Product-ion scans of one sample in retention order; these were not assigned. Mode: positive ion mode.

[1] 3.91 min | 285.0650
m/z = 239.0863, 216.9452, 199.9343, 198.9353, 182.9280, 180.9268, 167.0783, 164.9326, 151.0643, 145.0543, 132.9211, 122.9522, 117.0723, 107.0527, 102.0187, 98.9712, 91.0620, 91.0063, 74.0743, 73.0684, 60.9916, 55.0564
Intensity = 9, 12, 10, 58, 6, 26, 10, 9, 6, 10, 6, 15, 8, 6, 28, 11, 9, 11, 7, 100, 37, 9

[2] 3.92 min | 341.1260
m/z = 276.9127, 269.1394, 245.9140, 206.9422, 202.1306, 201.1101, 173.0885, 168.0115, 157.0487, 149.0994, 146.0564, 135.9236, 123.0636, 110.0382, 108.0490, 102.0169, 101.0623, 78.9980, 74.0714, 73.0665, 70.0728, 60.9870
Intensity = 19, 6, 7, 7, 23, 8, 9, 6, 18, 10, 11, 11, 7, 7, 8, 30, 12, 11, 12, 100, 7, 41

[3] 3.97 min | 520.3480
m/z = 495.6517, 458.3632, 293.0072, 288.2884, 288.0859, 267.1376, 245.0890, 215.0552, 185.0738, 184.0784, 165.0258, 145.0018, 139.0078, 127.0079, 125.0051, 120.0854, 117.0734, 104.1096, 98.9907, 91.0580, 86.0998, 71.0758
Intensity = 6, 15, 8, 7, 7, 6, 7, 8, 15, 100, 9, 7, 8, 6, 58, 9, 6, 76, 8, 13, 22, 13

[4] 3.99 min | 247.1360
m/z = 220.2067, 208.9495, 190.9425, 185.9290, 172.9274, 167.9236, 165.0730, 160.9975, 160.1246, 151.9185, 150.9179, 149.9114, 146.8727, 138.9663, 132.9069, 125.0606, 124.0934, 122.9701, 120.9532, 112.0548, 81.0603, 78.9936
Intensity = 11, 24, 10, 20, 10, 26, 10, 11, 11, 17, 30, 100, 15, 39, 64, 15, 65, 14, 22, 9, 13, 15

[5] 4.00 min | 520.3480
m/z = 184.0775, 175.9900, 166.0739, 125.0035, 104.1097, 95.0892, 86.0982
Intensity = 100, 7, 4, 27, 55, 6, 19

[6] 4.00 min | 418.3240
m/z = 328.3221, 318.8675, 310.3103, 309.1071, 298.3210, 298.3069, 298.2925, 292.3051, 290.2847, 282.3253, 280.3020, 242.1298, 198.9481, 124.1186, 109.0358, 108.0916, 95.0883, 93.0729, 84.0858, 82.0677, 81.0717, 79.0598
Intensity = 8, 10, 100, 12, 14, 17, 16, 50, 9, 12, 8, 9, 8, 8, 13, 9, 28, 15, 12, 12, 43, 15

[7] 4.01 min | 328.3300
m/z = 244.0827, 227.8911, 217.9448, 216.9574, 216.9422, 215.1739, 213.1258, 209.8787, 200.1544, 199.9376, 198.9363, 180.9272, 172.8859, 171.0824, 166.0715, 141.9953, 141.0905, 117.9612, 113.9645, 101.9420, 97.9728, 97.9660
Intensity = 12, 10, 10, 14, 18, 18, 21, 81, 9, 13, 100, 39, 19, 15, 9, 23, 13, 12, 12, 12, 11, 11

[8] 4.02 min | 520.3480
m/z = 337.2751, 185.0828, 184.0778, 166.0648, 125.0046, 104.1102, 91.0608, 86.1003
Intensity = 5, 4, 100, 8, 20, 68, 4, 27

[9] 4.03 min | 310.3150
m/z = 251.9008, 246.9064, 245.8969, 227.8890, 211.8956, 211.8747, 210.8813, 210.8621, 209.8784, 192.8787
Intensity = 7, 5, 6, 37, 5, 13, 33, 9, 100, 5

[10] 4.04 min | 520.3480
m/z = 184.0767, 125.0040, 104.1098, 97.0286, 86.0990
Intensity = 100, 25, 49, 5, 26

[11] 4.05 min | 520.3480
m/z = 448.2762, 184.0784, 166.0718, 125.0046, 104.1084, 98.9874, 95.0933, 86.1009
Intensity = 11, 100, 14, 37, 62, 7, 7, 29

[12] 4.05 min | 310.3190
m/z = 268.9192, 245.9015, 227.8887, 211.8742, 210.8816, 209.8771, 206.0977, 199.9405, 198.9256, 192.8678, 103.0573
Intensity = 5, 4, 30, 23, 35, 100, 10, 4, 5, 6, 4

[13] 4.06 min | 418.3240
m/z = 391.6810, 338.0845, 328.3190, 313.3061, 311.3192, 310.3153, 300.8509, 299.3208, 298.3156, 293.2898, 292.3031, 279.0820, 263.9784, 261.0428, 254.2835, 250.2569, 239.2632, 233.0854, 166.0787, 160.1084, 120.9954, 96.0116
Intensity = 11, 8, 9, 9, 38, 100, 16, 15, 15, 17, 84, 7, 6, 13, 6, 6, 6, 7, 10, 10, 12, 5

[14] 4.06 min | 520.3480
m/z = 372.1683, 363.6690, 229.0357, 184.1087, 184.0770, 125.0004, 107.0897, 105.1412, 104.1096, 86.1002
Intensity = 5, 4, 4, 7, 100, 22, 7, 4, 61, 29

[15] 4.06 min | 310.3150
m/z = 245.9007, 228.8925, 227.8846, 211.8759, 210.8844, 209.8789, 81.0684
Intensity = 9, 7, 19, 15, 32, 100, 5

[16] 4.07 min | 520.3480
m/z = 409.7800, 284.0194, 275.1290, 254.9620, 184.0771, 184.0538, 166.0653, 163.0171, 137.0587, 125.0041, 120.0873, 116.8809, 109.0325, 107.0868, 104.1103, 91.0580, 86.0999
Intensity = 16, 7, 6, 5, 100, 9, 8, 5, 7, 20, 4, 5, 7, 4, 67, 10, 23

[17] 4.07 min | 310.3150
m/z = 245.8964, 227.8879, 217.7906, 211.8766, 210.8814, 209.8788, 141.0874, 119.0832, 107.0515
Intensity = 7, 33, 7, 31, 20, 100, 5, 5, 4

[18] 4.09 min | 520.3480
m/z = 425.8053, 407.7934, 313.0957, 301.9186, 288.8797, 229.0577, 216.1072, 202.0702, 195.0327, 185.0791, 184.0759, 182.0451, 175.0786, 166.0639, 125.0044, 106.0482, 105.1148, 104.1105, 103.9605, 98.9828, 86.1002, 69.0298
Intensity = 10, 10, 5, 10, 10, 6, 6, 7, 8, 11, 100, 6, 8, 6, 40, 6, 9, 52, 6, 5, 19, 5

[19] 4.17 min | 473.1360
m/z = 398.8457, 397.8490, 375.8681, 318.8797, 318.8097, 285.1057, 268.0626, 227.1918, 213.0931, 213.0377, 210.1214, 185.0470, 174.0572, 172.0907, 169.0508, 167.0378, 151.0751, 151.0398, 148.0649, 145.0530, 130.0738, 125.0299
Intensity = 14, 16, 8, 6, 17, 15, 13, 6, 6, 46, 6, 18, 12, 6, 8, 9, 6, 100, 11, 49, 17, 11

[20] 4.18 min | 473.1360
m/z = 376.3375, 300.7965, 285.0992, 257.0284, 240.1346, 240.0836, 213.0401, 208.0641, 186.0488, 185.0476, 184.0871, 178.1290, 167.0309, 151.0396, 145.0528, 123.0425, 121.0701, 101.0627, 95.0511, 81.0336, 73.0709, 73.0638
Intensity = 13, 12, 29, 35, 22, 8, 17, 21, 7, 32, 9, 7, 7, 85, 100, 18, 7, 63, 12, 11, 28, 14

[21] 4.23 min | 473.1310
m/z = 403.1650, 334.7650, 315.0589, 285.0983, 257.1091, 257.0235, 213.0416, 203.0716, 185.0513, 173.9794, 169.0511, 167.0309, 152.0600, 151.0420, 145.0522, 145.0433, 141.0122, 101.0643, 99.0318, 95.0874, 81.0380, 73.0671
Intensity = 9, 12, 7, 11, 14, 12, 46, 7, 30, 9, 13, 14, 10, 73, 93, 31, 11, 100, 8, 7, 11, 54

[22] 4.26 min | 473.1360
m/z = 345.1272, 297.8427, 297.1078, 285.0963, 279.1360, 272.8595, 267.0806, 257.0296, 239.0958, 217.1082, 215.0688, 213.0416, 191.8575, 185.0406, 182.0378, 181.0840, 154.0447, 153.0412, 151.0391, 145.0513, 122.0731, 105.0683
Intensity = 9, 8, 12, 43, 7, 7, 8, 11, 15, 11, 8, 41, 13, 17, 7, 9, 15, 12, 100, 95, 7, 11

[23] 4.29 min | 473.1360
m/z = 375.1250, 371.8383, 285.0963, 265.0642, 257.1051, 257.0341, 241.0368, 228.1124, 213.0422, 209.0800, 205.0957, 185.0468, 167.0330, 160.9736, 152.0400, 151.0393, 145.0533, 139.0379, 135.0297, 126.0195, 101.0654, 73.0702
Intensity = 6, 7, 19, 6, 6, 18, 9, 6, 46, 6, 9, 41, 7, 9, 10, 100, 80, 10, 8, 11, 6, 7

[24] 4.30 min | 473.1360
m/z = 386.9392, 341.1138, 338.8992, 328.8020, 327.1750, 285.0950, 257.1008, 239.8812, 239.0933, 213.0668, 213.0419, 185.0431, 169.0537, 151.0429, 147.0624, 145.0539, 145.0408, 123.0444, 112.9917, 101.0648, 81.0387, 73.0682
Intensity = 23, 12, 16, 16, 10, 68, 23, 15, 10, 39, 40, 29, 23, 100, 16, 82, 33, 12, 11, 34, 10, 37

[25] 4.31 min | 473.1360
m/z = 410.1219, 340.8170, 334.3170, 329.0919, 304.1602, 285.0923, 257.0991, 241.0292, 230.1019, 215.1854, 214.1404, 213.0396, 189.1349, 185.0511, 182.1522, 180.0884, 172.0227, 167.0379, 151.0387, 148.0833, 145.0535, 123.0417
Intensity = 18, 7, 8, 35, 8, 14, 12, 10, 9, 10, 12, 43, 8, 16, 12, 7, 17, 10, 32, 9, 100, 13

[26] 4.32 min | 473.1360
m/z = 313.0974, 295.0803, 285.1042, 257.1043, 257.0285, 256.0985, 215.0501, 213.0428, 211.0636, 206.0881, 185.0526, 177.9722, 167.0376, 151.0402, 145.0530, 114.9826, 112.9876, 101.0629, 95.0459, 83.0932, 73.0705, 73.0625
Intensity = 8, 6, 17, 6, 12, 7, 9, 49, 8, 7, 6, 6, 10, 100, 77, 6, 7, 42, 10, 14, 26, 12

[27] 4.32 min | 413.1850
m/z = 394.4177, 312.1836, 309.1059, 264.1352, 259.9526, 245.1475, 230.2016, 228.1243, 227.1367, 221.0824, 212.2430, 199.0945, 171.0706, 167.0714, 155.0738, 139.0807, 117.0288, 99.0116, 89.0258, 86.0622, 73.0671, 71.0178
Intensity = 7, 14, 18, 14, 6, 17, 13, 14, 25, 7, 8, 7, 8, 11, 100, 12, 11, 35, 18, 6, 21, 11

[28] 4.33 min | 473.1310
m/z = 375.2185, 344.0760, 315.1092, 309.1270, 298.8209, 285.0920, 257.0326, 213.0404, 186.0876, 185.0380, 169.0489, 167.0378, 161.0087, 160.0713, 151.0412, 145.0538, 125.0553, 123.0499, 112.9867, 101.0634, 99.0098, 73.0704
Intensity = 7, 7, 10, 16, 12, 9, 14, 15, 24, 7, 10, 11, 12, 15, 100, 79, 26, 13, 8, 76, 7, 21

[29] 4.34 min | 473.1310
m/z = 398.8445, 285.1231, 285.1133, 285.0975, 257.0367, 231.2885, 213.0418, 202.8376, 199.0903, 198.0772, 181.0770, 180.0914, 167.0390, 151.0421, 150.9883, 145.0516, 123.0418, 114.9665, 109.0285, 101.0611, 95.0507, 73.0689
Intensity = 14, 8, 10, 13, 15, 13, 51, 9, 10, 12, 11, 13, 15, 100, 9, 44, 16, 14, 15, 37, 15, 58

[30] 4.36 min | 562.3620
m/z = 451.1560, 401.1461, 336.2914, 326.3140, 308.2996, 291.2881, 290.2899, 279.2958, 248.0130, 243.0469, 204.8976, 137.1353, 135.1199, 132.0349, 114.0225, 110.1035, 109.1021, 95.0900, 93.0739, 86.0259, 81.0748, 80.0511
Intensity = 10, 11, 29, 13, 55, 49, 100, 14, 10, 12, 12, 13, 18, 42, 44, 13, 20, 34, 17, 11, 12, 16

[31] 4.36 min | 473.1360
m/z = 286.1027, 285.0941, 272.1278, 257.1023, 215.0520, 213.0435, 185.0459, 169.0519, 169.0412, 167.0363, 167.0253, 151.0400, 145.0528, 139.0414, 127.0424, 125.0531, 123.0448, 112.9868, 107.0559, 101.0629, 73.0686, 73.0617
Intensity = 9, 24, 14, 13, 11, 38, 15, 10, 8, 10, 19, 100, 75, 8, 8, 11, 8, 14, 8, 78, 30, 11

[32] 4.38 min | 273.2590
m/z = 256.2367, 255.2441, 235.1638, 231.2505, 230.2514, 228.0433, 212.2403, 168.9279, 150.9167, 132.9109, 130.9042, 117.0581, 105.0742, 89.9447, 72.0862
Intensity = 5, 11, 4, 18, 100, 5, 32, 13, 6, 13, 4, 4, 4, 4, 6

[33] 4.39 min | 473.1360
m/z = 347.8234, 318.8736, 288.0200, 285.0890, 213.0755, 213.0450, 205.0546, 200.1155, 185.0485, 165.1264, 151.0380, 145.0540, 139.0371, 138.9469, 127.9968, 125.0448, 117.0696, 108.0867, 103.9613, 101.0624, 74.0720, 73.0690
Intensity = 12, 10, 11, 14, 9, 52, 26, 15, 42, 11, 89, 100, 17, 20, 13, 10, 15, 16, 14, 76, 21, 83

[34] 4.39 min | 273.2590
m/z = 256.2592, 255.2459, 231.2606, 230.2521, 212.2640, 212.2402, 152.9065, 147.9133, 133.9146, 133.8929, 132.9046, 129.0730, 120.9568, 119.0504, 87.0568, 85.1041
Intensity = 7, 14, 19, 100, 8, 23, 4, 12, 6, 6, 12, 6, 9, 7, 15, 6

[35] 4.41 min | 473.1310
m/z = 464.2613, 329.0909, 287.8529, 267.0975, 257.0340, 255.0863, 239.1024, 235.0529, 213.0377, 201.0779, 185.0448, 168.0372, 167.0367, 151.0401, 145.0533, 131.9501, 123.0446, 102.0654, 101.0631, 73.0678, 73.0610
Intensity = 5, 4, 7, 5, 21, 5, 7, 9, 13, 5, 11, 5, 6, 100, 41, 5, 14, 9, 53, 7, 9

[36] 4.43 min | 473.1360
m/z = 313.1090, 285.0982, 278.9244, 257.0976, 217.1120, 213.0510, 213.0386, 185.0485, 167.0283, 151.8878, 151.0402, 146.0563, 145.0528, 142.0546, 139.0397, 137.1351, 124.0521, 102.0659, 101.0625, 100.1172, 95.0518, 92.0606
Intensity = 9, 16, 6, 12, 8, 7, 27, 24, 7, 5, 89, 5, 100, 7, 7, 6, 5, 8, 61, 8, 11, 5

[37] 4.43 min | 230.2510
m/z = 215.0933, 201.0747, 153.0435, 152.0454, 151.0455, 150.9207, 145.0993, 130.9068, 128.0588, 125.0580, 124.0461, 122.9110, 120.0964, 117.0814, 108.0248, 105.0727, 105.0341, 102.0120, 95.0522, 80.0253, 77.0438, 69.0329
Intensity = 6, 6, 7, 38, 100, 11, 7, 14, 6, 8, 11, 10, 6, 6, 20, 6, 19, 7, 30, 7, 24, 9

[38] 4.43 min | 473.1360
m/z = 370.1658, 313.1025, 298.8195, 288.1188, 285.1013, 265.0689, 257.1079, 257.0402, 230.1465, 217.1025, 213.0421, 185.0533, 167.0367, 151.0403, 145.0508, 139.0392, 123.0410, 119.0536, 112.9873, 102.0631, 101.0625, 73.0676
Intensity = 6, 6, 6, 10, 8, 7, 12, 9, 10, 7, 33, 10, 9, 70, 100, 6, 6, 8, 10, 6, 64, 35

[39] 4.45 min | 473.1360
m/z = 399.2846, 357.0837, 355.1639, 329.0989, 313.0941, 286.1088, 277.2085, 242.1219, 214.0461, 213.0377, 186.1101, 186.0425, 185.0449, 181.0922, 167.0432, 167.0315, 161.0586, 156.8586, 151.0414, 145.0532, 115.0577, 103.0586
Intensity = 9, 6, 7, 11, 7, 5, 4, 4, 7, 37, 7, 5, 23, 5, 8, 13, 10, 7, 62, 100, 8, 10

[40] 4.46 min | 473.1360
m/z = 360.8268, 357.0849, 329.0905, 285.1078, 260.0189, 257.0285, 217.0975, 213.0455, 204.0721, 185.0493, 163.9929, 151.0407, 146.9601, 145.0545, 139.0064, 132.0444, 122.0967, 109.0350, 101.0650, 95.0886, 91.0505, 73.0680
Intensity = 9, 11, 8, 10, 14, 8, 17, 25, 6, 15, 7, 73, 8, 100, 5, 8, 5, 6, 58, 8, 8, 28

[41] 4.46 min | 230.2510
m/z = 175.1142, 152.0692, 152.0450, 151.0428, 148.9079, 146.8936, 139.0619, 137.0250, 132.9066, 123.0458, 123.0378, 119.0479, 117.0610, 108.0212, 106.0574, 106.0427, 105.0350, 96.0554, 95.0524, 91.0562, 78.0364, 77.0411
Intensity = 8, 6, 31, 100, 11, 8, 26, 7, 15, 8, 8, 11, 6, 26, 7, 18, 23, 10, 49, 10, 6, 32

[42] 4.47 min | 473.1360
m/z = 400.9911, 292.1349, 285.0986, 257.1077, 257.0340, 217.1138, 214.0413, 213.0351, 185.0493, 167.0337, 152.0438, 151.0394, 145.0526, 138.9518, 136.0632, 112.9869, 101.1149, 101.0631, 84.0477, 73.0694, 69.0495
Intensity = 6, 7, 26, 11, 5, 6, 5, 11, 17, 5, 9, 94, 100, 4, 9, 6, 10, 57, 15, 34, 5

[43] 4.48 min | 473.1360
m/z = 344.8175, 334.0214, 298.1334, 285.0935, 285.0557, 257.0950, 257.0368, 241.0428, 213.0439, 185.0493, 178.0513, 167.0356, 151.0928, 151.0407, 146.0620, 145.0529, 101.0639, 73.0666
Intensity = 6, 13, 10, 5, 4, 5, 12, 6, 21, 9, 5, 10, 4, 70, 9, 100, 67, 17

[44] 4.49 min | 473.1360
m/z = 285.0992, 264.8104, 257.0345, 228.1098, 213.0407, 185.0471, 183.1100, 167.0333, 152.0475, 151.0407, 146.0562, 145.0548, 115.0423, 101.0608, 91.0579, 73.0683
Intensity = 11, 6, 8, 5, 11, 20, 5, 4, 9, 66, 4, 100, 5, 45, 6, 18

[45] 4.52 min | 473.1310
m/z = 451.1502, 285.0890, 257.0881, 257.0290, 241.0355, 218.0776, 213.0448, 187.0431, 185.0463, 152.0483, 151.0410, 146.0630, 145.0541, 139.0423, 128.0697, 114.9842, 107.0546, 101.0626, 100.1142, 73.0677
Intensity = 4, 8, 6, 10, 6, 4, 24, 5, 27, 9, 74, 5, 100, 13, 5, 10, 4, 31, 8, 16

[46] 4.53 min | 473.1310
m/z = 329.0782, 313.0958, 286.0000, 285.0981, 267.0950, 259.0123, 257.0992, 240.0800, 231.0098, 217.1277, 213.0426, 185.0458, 167.0338, 151.0388, 149.9139, 146.0539, 145.0521, 139.0381, 119.0866, 102.0693, 101.0630, 73.0697
Intensity = 8, 8, 17, 11, 12, 7, 7, 6, 7, 9, 8, 15, 19, 89, 10, 8, 100, 8, 7, 6, 40, 13

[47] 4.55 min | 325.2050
m/z = 279.8040, 238.9024, 227.8874, 220.8857, 210.8788, 209.8787, 177.0324, 155.0636, 154.0554, 151.9086, 141.9984, 140.0043, 134.9082, 115.9652, 113.9926, 109.9914, 100.9577, 99.9658, 98.9768, 98.9622, 91.0565, 74.9395
Intensity = 8, 13, 28, 7, 18, 100, 8, 8, 9, 7, 13, 23, 7, 24, 8, 17, 7, 6, 18, 8, 12, 19

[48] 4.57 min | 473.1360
m/z = 414.8287, 299.8179, 285.0955, 248.8625, 217.1062, 213.0491, 211.8921, 156.1000, 154.9045, 151.0422, 149.1390, 147.0602, 145.0527, 142.0825, 140.9550, 139.0418, 109.0103, 101.0714, 101.0574, 95.0473, 81.0383, 73.0696
Intensity = 10, 27, 10, 15, 9, 8, 17, 7, 6, 87, 7, 7, 100, 7, 8, 24, 14, 9, 14, 10, 13, 34

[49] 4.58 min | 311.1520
m/z = 311.1563, 268.9250, 249.1709, 247.9173, 228.8983, 227.8834, 216.9459, 215.0398, 212.8926, 212.2175, 211.8750, 210.8802, 209.8756, 192.8716, 183.9320, 182.9392, 175.1140, 172.9291, 170.0099, 152.9093, 152.1073, 115.0563
Intensity = 7, 7, 8, 7, 10, 11, 7, 14, 11, 7, 39, 100, 53, 12, 7, 25, 18, 8, 7, 8, 6, 7

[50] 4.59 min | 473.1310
m/z = 414.8531, 376.2320, 342.1172, 285.1024, 257.0330, 245.8971, 213.0403, 187.1056, 181.0972, 167.0338, 165.0734, 151.0411, 145.0546, 142.0419, 139.0427, 126.9990, 125.9764, 117.0735, 105.9552, 101.0648, 99.0443, 73.0697
Intensity = 8, 11, 9, 30, 11, 17, 11, 8, 19, 14, 9, 100, 50, 19, 8, 15, 23, 9, 12, 11, 12, 13

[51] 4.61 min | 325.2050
m/z = 245.9103, 240.8903, 227.9569, 227.8868, 217.9990, 210.8912, 210.8730, 209.8944, 209.8768, 206.0579, 185.1030, 167.9900, 151.0383, 140.0040, 133.1053, 131.9891, 126.9750, 115.9634, 115.0834, 98.9775, 97.9730, 91.0578
Intensity = 15, 8, 8, 32, 8, 6, 11, 18, 100, 20, 11, 16, 6, 16, 6, 12, 8, 12, 12, 41, 9, 7

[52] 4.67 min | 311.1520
m/z = 252.9052, 250.9056, 246.9088, 245.9026, 231.9043, 228.9024, 228.8888, 227.8960, 213.8854, 211.8790, 211.8704, 211.8610, 210.8927, 210.8718, 209.8785, 207.8819, 198.9355, 192.8702, 184.0544, 165.0862, 139.0457, 135.0489
Intensity = 13, 6, 11, 7, 16, 10, 17, 24, 7, 12, 6, 14, 38, 11, 100, 6, 19, 8, 9, 7, 6, 18

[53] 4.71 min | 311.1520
m/z = 277.8966, 246.9084, 235.9517, 230.8820, 228.8848, 227.8909, 212.8721, 211.8770, 211.1454, 210.8808, 209.8790, 198.9322, 182.1544, 169.0431, 143.1127, 134.9040, 131.0742, 98.9892, 89.0637, 77.0424, 72.0594, 71.0526
Intensity = 6, 9, 11, 15, 6, 9, 11, 26, 10, 30, 100, 5, 6, 25, 5, 13, 5, 22, 29, 6, 8, 51

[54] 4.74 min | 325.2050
m/z = 274.7257, 253.1430, 227.8900, 225.9062, 209.8791, 207.8907, 198.9375, 180.9314, 145.0689, 140.0033, 137.0445, 115.9678, 115.0788, 115.0716, 104.0555, 100.9570, 99.9778, 99.9682, 98.9767, 98.9710, 98.9640, 96.9539
Intensity = 8, 6, 62, 8, 100, 5, 8, 14, 8, 12, 8, 16, 7, 22, 5, 8, 10, 6, 10, 10, 9, 12

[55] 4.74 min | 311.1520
m/z = 290.0445, 245.8983, 228.8990, 228.8818, 227.8910, 222.1254, 220.0815, 213.1335, 211.8814, 211.8671, 210.8778, 210.0070, 209.8761, 193.8881, 192.8713, 187.8722, 181.9115, 155.8610, 150.9166, 143.1109, 132.0842, 106.0754
Intensity = 14, 24, 9, 18, 62, 11, 11, 9, 5, 25, 100, 25, 59, 12, 21, 9, 12, 9, 21, 59, 9, 11

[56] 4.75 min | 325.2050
m/z = 268.9176, 255.9963, 245.8993, 239.0860, 227.8893, 225.8927, 210.8774, 209.8813, 207.8848, 198.9343, 171.1282, 141.0011, 140.0040, 121.0966, 115.0714, 100.9717, 99.9517, 98.9780, 98.9649, 98.0748, 86.9450, 83.0861
Intensity = 9, 6, 11, 12, 53, 6, 23, 100, 6, 13, 14, 15, 16, 5, 17, 10, 6, 18, 22, 5, 6, 16

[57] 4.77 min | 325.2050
m/z = 325.2064, 273.9518, 267.0215, 254.1333, 250.9042, 245.8943, 227.8856, 226.9315, 226.8823, 211.8863, 210.8793, 209.8787, 178.0863, 166.1434, 143.0220, 140.0071, 139.9999, 139.9901, 115.0769, 98.9809, 98.9703, 97.9717
Intensity = 23, 31, 5, 5, 6, 5, 15, 9, 12, 7, 8, 100, 5, 6, 6, 5, 10, 11, 7, 5, 33, 8

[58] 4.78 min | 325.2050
m/z = 325.2053, 267.3314, 253.1564, 250.8993, 245.8964, 227.8898, 226.9325, 210.8804, 209.8789, 192.8797, 156.0261, 154.9643, 140.0001, 126.9731, 123.0047, 115.0799, 113.9880, 99.9760, 98.9857, 95.0903, 74.9417, 73.0690
Intensity = 38, 12, 6, 6, 8, 57, 5, 16, 100, 8, 6, 6, 24, 6, 6, 12, 8, 8, 8, 8, 13, 8

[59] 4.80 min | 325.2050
m/z = 325.2051, 285.8549, 263.0737, 253.1514, 245.9034, 228.8946, 227.8941, 227.8789, 210.8888, 209.8764, 207.8929, 198.9422, 169.9146, 120.8886, 115.0820, 110.9759, 109.0692, 101.0710, 101.0600, 99.9533, 97.1113, 73.0682
Intensity = 100, 9, 8, 8, 12, 9, 16, 35, 13, 78, 7, 10, 6, 5, 29, 5, 6, 5, 8, 6, 8, 10

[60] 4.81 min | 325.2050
m/z = 325.2078, 253.1398, 250.9065, 245.8986, 227.8849, 225.8944, 210.8806, 209.8757, 193.9232, 180.9228, 179.0773, 141.9902, 126.9730
Intensity = 39, 9, 11, 16, 23, 7, 13, 100, 5, 4, 6, 6, 6

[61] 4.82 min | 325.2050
m/z = 325.2042, 274.0502, 245.9092, 227.8897, 218.1178, 212.1146, 210.8772, 209.8785, 162.0968, 155.9546, 155.0860, 153.0770, 115.0771, 109.1031, 103.9822, 101.0627, 98.9836, 97.0673
Intensity = 100, 7, 10, 51, 6, 6, 16, 98, 8, 4, 5, 17, 20, 4, 5, 18, 8, 4

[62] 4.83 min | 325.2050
m/z = 325.2010, 228.9048, 227.9060, 227.8860, 213.1063, 210.8921, 209.8781, 207.8817, 198.9427, 192.8685, 173.0749, 167.0334, 151.9035, 151.0610, 140.9643
Intensity = 38, 5, 8, 55, 5, 4, 100, 19, 7, 4, 5, 6, 8, 5, 8

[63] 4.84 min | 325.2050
m/z = 325.2060, 255.1208, 253.1495, 228.8810, 227.8920, 227.1088, 225.8943, 210.8765, 209.8779, 198.9337, 185.8778, 183.0860, 171.0921, 170.0330, 140.0023, 127.0747, 115.0812, 101.0622, 98.9853, 98.9397, 77.0428, 73.0680
Intensity = 56, 6, 9, 9, 41, 6, 5, 21, 100, 9, 8, 6, 6, 5, 6, 7, 33, 26, 7, 6, 12, 8

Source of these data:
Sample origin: Bacillus velezensis and Rhizoctonia solani
Instrument: Xevo G2 Q-Tof
Study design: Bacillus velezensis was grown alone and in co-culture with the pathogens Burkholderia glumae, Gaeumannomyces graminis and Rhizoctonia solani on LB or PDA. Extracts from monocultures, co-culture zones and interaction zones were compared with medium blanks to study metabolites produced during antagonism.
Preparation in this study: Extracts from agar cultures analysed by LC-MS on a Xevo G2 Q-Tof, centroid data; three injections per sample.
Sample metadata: setting: co-culture zone, pathogen side; treatment: co-culture with R. solani
Data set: Cocultivos B. velezensis contra patogenos B. glumae, G. graminis y R. solani
Keywords: coculture
